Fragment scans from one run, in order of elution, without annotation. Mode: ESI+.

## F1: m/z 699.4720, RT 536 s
m_z = { 95.086, 117.090, 334.166, 389.248, 390.259, 505.334, 563.373, 619.402, 640.449, 699.473 };
relInt = { 6, 7, 6, 14, 7, 12, 7, 7, 6, 100 };

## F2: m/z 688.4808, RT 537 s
m_z = { 99.079, 117.090, 175.132, 331.208, 371.240, 389.249, 447.292, 505.332, 506.341, 563.372 };
relInt = { 37, 100, 48, 50, 43, 95, 71, 83, 48, 42 };

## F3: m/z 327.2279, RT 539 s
m_z = { 105.071, 110.096, 115.968, 136.063, 141.068, 185.100, 207.850, 283.270, 286.275, 327.227 };
relInt = { 11, 9, 10, 9, 10, 9, 10, 12, 9, 100 };

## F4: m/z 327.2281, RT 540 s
m_z = { 103.076, 111.080, 151.111, 183.117, 188.089, 211.147, 235.908, 241.155, 263.911, 327.227 };
relInt = { 13, 12, 16, 12, 11, 9, 14, 10, 9, 100 };

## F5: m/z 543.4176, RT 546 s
m_z = { 139.076, 183.068, 240.121, 258.134, 259.135, 370.256, 371.262, 482.382, 483.386, 543.419 };
relInt = { 20, 24, 28, 47, 16, 32, 18, 22, 26, 100 };

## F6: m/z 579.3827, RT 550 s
m_z = { 281.139, 297.056, 301.142, 465.245, 466.245, 467.260, 497.398, 576.387, 577.369, 579.382 };
relInt = { 7, 7, 11, 10, 8, 17, 7, 10, 51, 100 };

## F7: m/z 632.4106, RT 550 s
m_z = { 137.062, 183.083, 216.133, 262.140, 327.225, 460.262, 570.423, 572.385, 630.394, 632.409 };
relInt = { 16, 22, 14, 15, 16, 22, 18, 43, 24, 100 };

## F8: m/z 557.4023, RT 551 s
m_z = { 149.058, 151.075, 167.069, 169.049, 179.031, 195.065, 221.043, 223.058, 239.057, 241.068 };
relInt = { 72, 49, 62, 87, 44, 64, 94, 100, 42, 56 };

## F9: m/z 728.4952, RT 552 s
m_z = { 117.090, 233.172, 247.099, 312.109, 389.249, 447.294, 505.339, 563.379, 679.455, 728.494 };
relInt = { 5, 5, 4, 4, 8, 7, 5, 6, 7, 100 };

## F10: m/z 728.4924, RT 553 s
m_z = { 251.089, 311.114, 324.183, 389.248, 447.290, 505.340, 563.376, 649.481, 671.449, 728.493 };
relInt = { 5, 11, 5, 7, 7, 6, 7, 8, 8, 100 };

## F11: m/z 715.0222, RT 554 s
m_z = { 117.092, 175.130, 195.001, 331.207, 389.246, 447.288, 505.332, 563.378, 679.464, 713.470 };
relInt = { 45, 77, 50, 36, 85, 100, 49, 49, 42, 48 };

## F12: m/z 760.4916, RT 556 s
m_z = { 290.172, 370.184, 588.353, 589.357, 648.366, 699.448, 700.470, 701.473, 758.474, 760.490 };
relInt = { 7, 4, 12, 8, 5, 5, 20, 7, 13, 100 };

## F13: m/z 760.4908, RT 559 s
m_z = { 309.129, 588.350, 589.353, 648.363, 699.458, 700.470, 701.468, 757.500, 758.480, 760.492 };
relInt = { 7, 13, 7, 7, 8, 23, 11, 9, 16, 100 };

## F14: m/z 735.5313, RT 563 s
m_z = { 87.045, 108.086, 115.076, 117.091, 157.121, 175.131, 233.176, 260.158, 732.468, 733.465 };
relInt = { 27, 29, 32, 51, 27, 54, 47, 32, 100, 71 };

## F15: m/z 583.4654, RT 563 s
m_z = { 238.109, 239.111, 244.133, 254.136, 393.978, 411.980, 455.985, 475.990, 558.016, 559.020 };
relInt = { 53, 16, 15, 18, 18, 19, 23, 29, 100, 16 };

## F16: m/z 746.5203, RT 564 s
m_z = { 117.091, 175.133, 186.123, 233.174, 313.198, 389.247, 447.288, 563.378, 621.412, 679.458 };
relInt = { 95, 60, 84, 66, 55, 100, 91, 64, 59, 66 };

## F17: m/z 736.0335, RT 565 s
m_z = { 99.078, 108.085, 115.076, 117.090, 175.133, 233.174, 309.228, 344.145, 362.155, 733.543 };
relInt = { 29, 92, 65, 67, 100, 71, 36, 31, 68, 34 };

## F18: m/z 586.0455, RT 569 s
m_z = { 138.069, 182.968, 240.124, 297.191, 455.984, 475.989, 476.980, 558.013, 559.017, 586.042 };
relInt = { 20, 14, 17, 14, 24, 47, 14, 100, 34, 83 };

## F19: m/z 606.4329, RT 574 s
m_z = { 190.125, 217.122, 258.147, 276.158, 322.162, 328.228, 336.182, 364.171, 434.288, 606.433 };
relInt = { 34, 51, 74, 100, 57, 24, 78, 24, 59, 78 };

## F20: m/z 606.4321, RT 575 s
m_z = { 217.121, 235.133, 258.146, 259.148, 276.158, 322.163, 336.177, 364.173, 434.287, 606.433 };
relInt = { 46, 29, 42, 20, 100, 67, 47, 23, 50, 62 };

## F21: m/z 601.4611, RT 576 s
m_z = { 237.124, 258.162, 321.285, 322.252, 335.211, 341.173, 367.144, 558.008, 559.021, 601.461 };
relInt = { 1, 1, 1, 1, 1, 1, 1, 2, 1, 100 };

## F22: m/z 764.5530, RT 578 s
m_z = { 87.045, 108.086, 115.074, 117.091, 137.107, 166.127, 175.131, 195.147, 233.175, 762.570 };
relInt = { 31, 96, 65, 100, 27, 32, 53, 32, 42, 25 };

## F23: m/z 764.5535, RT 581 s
m_z = { 87.044, 99.081, 108.084, 115.074, 117.092, 157.122, 175.132, 176.133, 233.172, 291.215 };
relInt = { 50, 30, 100, 58, 63, 28, 71, 26, 86, 29 };

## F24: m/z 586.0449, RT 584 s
m_z = { 125.993, 177.085, 186.962, 213.074, 329.965, 393.969, 475.990, 558.014, 559.011, 586.046 };
relInt = { 14, 12, 10, 15, 10, 22, 12, 100, 11, 42 };

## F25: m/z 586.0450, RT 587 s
m_z = { 177.088, 193.119, 393.968, 413.971, 455.980, 469.348, 475.991, 558.014, 559.018, 586.044 };
relInt = { 45, 24, 15, 12, 11, 16, 23, 100, 11, 51 };

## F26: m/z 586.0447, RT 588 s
m_z = { 177.088, 193.118, 309.201, 337.231, 455.981, 469.349, 475.994, 558.015, 559.016, 586.044 };
relInt = { 68, 36, 15, 23, 14, 13, 23, 100, 29, 29 };

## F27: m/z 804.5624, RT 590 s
m_z = { 115.077, 117.090, 175.132, 186.122, 331.209, 389.251, 447.289, 505.329, 563.377, 679.458 };
relInt = { 56, 100, 83, 38, 52, 60, 64, 61, 68, 47 };

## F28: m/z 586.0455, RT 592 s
m_z = { 177.086, 225.072, 289.952, 393.967, 433.980, 455.983, 475.996, 558.014, 559.022, 586.045 };
relInt = { 10, 15, 14, 10, 12, 10, 19, 100, 17, 52 };

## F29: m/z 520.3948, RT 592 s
m_z = { 93.073, 111.046, 190.124, 191.104, 208.135, 250.142, 278.132, 347.176, 517.366, 520.392 };
relInt = { 16, 18, 18, 23, 17, 100, 23, 21, 15, 32 };

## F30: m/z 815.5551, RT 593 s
m_z = { 117.089, 157.122, 175.133, 186.125, 447.291, 505.331, 563.369, 737.490, 756.530, 815.552 };
relInt = { 7, 7, 11, 8, 12, 9, 10, 8, 12, 100 };

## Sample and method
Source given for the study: environmental samples
MS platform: maXis
Study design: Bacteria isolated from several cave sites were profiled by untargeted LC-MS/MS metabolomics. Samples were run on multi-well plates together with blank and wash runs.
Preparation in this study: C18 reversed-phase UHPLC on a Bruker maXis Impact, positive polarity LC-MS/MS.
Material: bacterial isolate
Setting: cave
Title: Cave Bacteria Metabolic Profiling
Tags: Cave Bacteria
Accession: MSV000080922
